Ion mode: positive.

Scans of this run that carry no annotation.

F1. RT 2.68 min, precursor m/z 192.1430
91.058 / 7
93.061 / 6
105.072 / 11
106.068 / 29
107.077 / 17
108.084 / 6
118.068 / 11
119.077 / 14
120.084 / 76
121.091 / 15
122.100 / 10
132.084 / 6
133.089 / 6
134.100 / 100
135.102 / 6
148.114 / 20
149.121 / 8
151.056 / 7
158.105 / 5
165.074 / 8
178.083 / 5
179.085 / 6

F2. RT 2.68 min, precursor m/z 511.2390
91.057 / 7
93.072 / 3
107.052 / 4
117.076 / 3
119.054 / 4
129.072 / 5
131.087 / 5
155.091 / 4
217.128 / 7
301.101 / 4
363.200 / 11
407.229 / 100
408.231 / 25

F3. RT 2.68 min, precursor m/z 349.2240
91.057 / 57
115.058 / 48
117.073 / 58
128.066 / 78
129.074 / 98
131.089 / 31
141.074 / 100
143.090 / 56
153.075 / 35
154.081 / 58
155.090 / 71
165.073 / 56
166.082 / 45
167.091 / 90
168.096 / 41
169.107 / 40
178.082 / 35
179.090 / 35
181.106 / 62
191.088 / 32
193.106 / 37
209.138 / 43

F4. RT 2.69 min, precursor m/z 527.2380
91.058 / 14
95.053 / 10
98.079 / 10
133.103 / 12
141.078 / 16
143.090 / 11
203.081 / 10
224.126 / 10
229.090 / 53
247.104 / 10
285.146 / 18
328.167 / 16
379.199 / 37
397.214 / 12
405.214 / 29
408.230 / 21
423.223 / 100
424.222 / 13
441.237 / 18
483.248 / 13
509.230 / 26
527.240 / 18

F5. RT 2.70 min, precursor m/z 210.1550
80.039 / 20
80.054 / 15
94.068 / 100
95.069 / 38
95.078 / 32
96.084 / 30
105.073 / 21
107.077 / 21
108.083 / 95
115.059 / 29
121.079 / 14
122.087 / 23
122.094 / 23
122.102 / 37
122.948 / 14
123.108 / 31
140.054 / 50
156.086 / 27
166.078 / 16
168.069 / 20
169.078 / 16
193.088 / 17

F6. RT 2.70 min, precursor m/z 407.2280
77.040 / 32
91.056 / 57
95.090 / 70
166.971 / 40
166.984 / 38
184.948 / 37
192.992 / 32
205.987 / 64
208.006 / 48
220.006 / 99
224.962 / 49
234.016 / 35
250.982 / 42
262.053 / 41
287.074 / 95
291.006 / 100
321.059 / 82
322.070 / 44
323.065 / 33
362.097 / 45
374.087 / 37
407.230 / 33

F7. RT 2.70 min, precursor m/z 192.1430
77.043 / 7
91.057 / 7
94.068 / 7
106.069 / 41
107.076 / 12
108.079 / 9
115.059 / 6
117.063 / 8
117.074 / 6
118.070 / 15
119.077 / 11
120.084 / 70
121.090 / 32
122.100 / 12
132.084 / 12
134.101 / 100
135.102 / 10
145.090 / 6
148.117 / 15
175.098 / 19
176.108 / 8
178.082 / 10

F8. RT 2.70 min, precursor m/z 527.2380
117.077 / 11
174.132 / 17
217.126 / 12
229.091 / 48
230.091 / 13
247.097 / 23
251.179 / 16
285.161 / 17
286.156 / 12
289.110 / 18
379.193 / 31
405.211 / 30
406.205 / 21
407.225 / 24
408.234 / 15
423.227 / 100
424.222 / 35
439.200 / 11
441.243 / 16
442.234 / 12
509.206 / 12
527.230 / 17

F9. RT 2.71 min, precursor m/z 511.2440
79.055 / 8
91.058 / 9
95.090 / 7
105.072 / 6
117.073 / 14
128.066 / 4
129.074 / 4
143.087 / 5
172.089 / 3
174.135 / 4
183.126 / 4
196.129 / 6
213.098 / 6
217.120 / 5
227.179 / 5
230.162 / 4
241.088 / 5
250.142 / 5
363.203 / 18
389.214 / 4
407.227 / 100
408.231 / 37

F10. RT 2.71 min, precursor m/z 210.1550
77.040 / 37
80.055 / 19
94.068 / 100
95.076 / 77
96.081 / 77
105.073 / 21
108.085 / 77
115.060 / 31
121.079 / 41
121.095 / 22
122.087 / 49
122.099 / 40
123.108 / 25
127.055 / 19
128.058 / 19
140.058 / 36
152.066 / 50
166.074 / 29
166.124 / 22
167.064 / 55
169.081 / 34
196.086 / 43

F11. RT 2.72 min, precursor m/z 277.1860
91.059 / 11
106.070 / 8
120.084 / 16
121.094 / 21
122.098 / 10
123.048 / 12
132.907 / 9
133.918 / 10
134.100 / 31
148.118 / 13
149.124 / 20
150.133 / 19
150.920 / 8
159.112 / 11
174.131 / 9
179.112 / 100
180.114 / 10
192.144 / 28
217.164 / 12
219.144 / 11
235.175 / 94
236.179 / 15

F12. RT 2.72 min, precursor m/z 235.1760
105.070 / 53
108.086 / 59
118.073 / 46
119.073 / 100
122.062 / 56
122.097 / 64
130.072 / 56
132.911 / 75
135.095 / 49
138.082 / 53
144.082 / 55
150.970 / 43
152.064 / 66
153.071 / 63
153.102 / 37
165.078 / 77
178.080 / 82
179.113 / 38
200.903 / 38
202.084 / 38
205.065 / 39
205.099 / 57

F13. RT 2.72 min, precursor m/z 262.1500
145.069 / 3
146.101 / 7
173.086 / 4
186.098 / 14
187.105 / 16
188.109 / 4
202.128 / 3
203.137 / 14
206.085 / 5
232.103 / 13
246.119 / 100
247.125 / 35
248.130 / 5
262.151 / 32

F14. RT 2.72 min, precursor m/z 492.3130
137.073 / 59
138.072 / 3
157.106 / 3
194.048 / 3
248.105 / 4
266.116 / 2
290.120 / 6
308.128 / 15
309.134 / 3
350.249 / 4
378.238 / 3
474.315 / 2
492.316 / 100

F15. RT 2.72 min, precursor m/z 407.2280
93.070 / 43
95.089 / 57
111.078 / 25
145.076 / 29
148.120 / 27
149.117 / 26
163.042 / 24
169.097 / 30
205.985 / 41
207.003 / 47
208.100 / 31
220.006 / 100
221.008 / 26
232.017 / 36
238.984 / 43
248.037 / 48
249.030 / 30
279.002 / 32
287.070 / 94
321.062 / 72
338.861 / 30
362.091 / 25

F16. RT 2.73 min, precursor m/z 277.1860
91.059 / 8
115.057 / 6
120.084 / 14
121.092 / 19
122.101 / 16
123.049 / 10
131.089 / 7
133.915 / 11
134.100 / 24
148.118 / 11
149.122 / 19
149.911 / 8
150.131 / 12
163.080 / 12
174.129 / 7
179.112 / 100
180.113 / 9
192.145 / 21
217.165 / 11
219.144 / 11
235.175 / 92
236.181 / 15

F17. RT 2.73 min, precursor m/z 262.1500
145.092 / 4
146.099 / 5
173.089 / 3
186.096 / 15
187.104 / 16
188.110 / 3
202.129 / 3
203.136 / 13
206.088 / 4
232.103 / 14
246.119 / 100
247.125 / 34
248.128 / 4
262.150 / 29

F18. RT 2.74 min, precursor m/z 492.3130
108.077 / 2
137.073 / 60
138.077 / 3
194.048 / 3
248.108 / 6
266.115 / 3
290.118 / 8
308.129 / 16
309.124 / 4
350.230 / 3
351.245 / 2
361.091 / 2
378.231 / 6
379.243 / 3
492.316 / 100

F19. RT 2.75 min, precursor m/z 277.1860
91.059 / 10
105.072 / 6
120.086 / 18
121.092 / 14
122.100 / 12
123.049 / 7
129.075 / 7
131.088 / 10
132.907 / 6
134.100 / 28
148.116 / 15
149.124 / 23
150.133 / 12
159.115 / 7
163.080 / 7
179.112 / 100
180.117 / 10
192.145 / 26
217.164 / 8
219.142 / 14
235.175 / 85
236.179 / 8

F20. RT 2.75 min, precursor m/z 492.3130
98.059 / 2
137.073 / 54
138.079 / 2
147.057 / 4
148.112 / 2
153.019 / 2
249.091 / 2
266.121 / 3
290.105 / 2
290.129 / 2
308.128 / 13
350.234 / 5
378.237 / 6
379.237 / 2
395.267 / 2
492.315 / 100

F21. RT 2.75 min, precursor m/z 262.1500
146.100 / 5
186.097 / 13
187.104 / 15
188.111 / 3
202.124 / 4
203.135 / 16
206.086 / 5
232.103 / 15
246.119 / 100
247.125 / 34
248.128 / 4
262.151 / 25

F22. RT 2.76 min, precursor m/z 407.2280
91.058 / 20
95.090 / 59
103.058 / 44
135.033 / 23
136.082 / 46
141.077 / 24
141.985 / 22
145.108 / 20
154.128 / 22
167.090 / 21
171.099 / 27
205.989 / 100
211.120 / 20
220.009 / 69
224.106 / 22
224.969 / 34
260.151 / 23
264.987 / 30
287.073 / 19
321.063 / 62
362.087 / 29
367.820 / 27

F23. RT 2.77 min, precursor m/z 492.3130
137.073 / 77
138.076 / 3
159.101 / 3
173.141 / 3
202.094 / 4
248.106 / 4
249.085 / 3
290.118 / 6
308.127 / 18
309.138 / 3
350.224 / 2
350.243 / 8
351.240 / 3
378.230 / 11
492.314 / 100

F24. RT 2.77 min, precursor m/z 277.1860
91.058 / 15
106.070 / 13
107.076 / 13
108.085 / 15
120.085 / 44
121.092 / 58
122.099 / 27
132.908 / 15
133.915 / 15
134.101 / 65
148.117 / 27
149.125 / 56
149.911 / 14
150.133 / 32
159.112 / 16
174.134 / 13
179.111 / 99
180.112 / 15
192.144 / 61
217.165 / 13
219.144 / 19
235.176 / 100

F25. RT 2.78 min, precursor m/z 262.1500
146.068 / 4
146.103 / 4
173.082 / 3
186.097 / 11
187.104 / 12
202.128 / 4
203.136 / 14
206.083 / 3
232.105 / 15
246.119 / 100
247.125 / 30
262.152 / 28

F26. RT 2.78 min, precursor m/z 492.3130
137.073 / 74
147.057 / 3
248.110 / 4
290.118 / 12
308.132 / 7
350.237 / 13
378.236 / 5
492.315 / 100

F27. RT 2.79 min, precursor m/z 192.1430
77.041 / 14
79.058 / 9
91.058 / 13
92.058 / 8
93.072 / 7
105.072 / 6
106.070 / 34
107.076 / 24
108.083 / 13
118.072 / 12
119.078 / 9
120.084 / 87
121.091 / 32
122.099 / 22
132.086 / 6
133.092 / 6
134.100 / 100
135.102 / 9
148.116 / 24
158.100 / 9
165.073 / 11
166.074 / 7

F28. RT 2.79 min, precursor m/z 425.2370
95.090 / 29
105.074 / 20
182.002 / 31
192.103 / 18
192.144 / 38
215.077 / 21
220.007 / 45
238.981 / 34
259.102 / 79
262.067 / 19
264.973 / 37
265.002 / 23
280.106 / 46
287.075 / 40
287.123 / 28
304.096 / 24
321.064 / 100
321.204 / 22
322.056 / 28
330.110 / 35
362.075 / 30
362.104 / 42

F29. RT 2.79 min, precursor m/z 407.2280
103.056 / 73
107.053 / 68
111.086 / 53
111.094 / 46
143.092 / 54
156.148 / 28
160.113 / 42
167.999 / 36
168.101 / 28
180.047 / 36
180.087 / 31
181.055 / 59
209.125 / 29
220.006 / 51
222.098 / 68
223.107 / 100
224.088 / 57
239.994 / 50
259.151 / 82
266.140 / 36
271.754 / 33
321.060 / 99

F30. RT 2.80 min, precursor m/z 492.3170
120.085 / 3
137.072 / 75
147.061 / 6
152.038 / 2
248.106 / 4
290.122 / 6
308.132 / 10
310.245 / 3
350.237 / 9
378.228 / 8
379.243 / 3
492.316 / 100
